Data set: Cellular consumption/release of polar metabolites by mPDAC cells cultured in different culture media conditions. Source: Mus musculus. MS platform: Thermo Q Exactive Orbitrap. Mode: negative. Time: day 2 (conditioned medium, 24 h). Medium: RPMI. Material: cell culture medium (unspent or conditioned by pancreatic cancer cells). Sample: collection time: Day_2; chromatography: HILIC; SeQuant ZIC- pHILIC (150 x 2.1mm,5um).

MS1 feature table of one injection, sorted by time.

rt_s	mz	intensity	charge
370	201.636	4.2e4	-
370	224.256	4.2e4	-
370	85.203	4.2e4	-
370	237.873	4.1e4	-
370	108.137	3.7e4	-
370	329.088	3.6e4	-
370	237.007	3.6e4	-
370	227.528	3.1e4	-
370	73.602	2.9e4	-
370	74.232	2.8e4	-
370	78.766	2.7e4	-
372	92.026	2.0e5	-
372	130.084	1.4e5	-
372	130.093	1.4e5	-
372	130.083	1.3e5	-
372	179.058	9.7e4	-
372	117.035	8.4e4	-
372	423.933	6.7e4	-
372	350.363	6.7e4	-
372	320.087	6.0e4	-
372	86.160	4.9e4	-
372	294.403	4.8e4	-
372	119.312	4.7e4	-
372	334.994	4.5e4	-
372	85.013	4.4e4	-
372	168.751	4.4e4	-
372	245.160	4.2e4	-
372	74.843	4.0e4	-
372	152.924	4.0e4	-
372	85.250	3.9e4	-
372	72.690	3.7e4	-
372	541.274	3.5e4	-
372	130.846	3.5e4	-
372	179.924	3.4e4	-
372	455.240	3.4e4	-
372	85.194	3.3e4	-
372	73.909	3.0e4	-
372	75.796	3.0e4	-
373	159.514	1.3e5	-
373	132.036	1.0e5	-
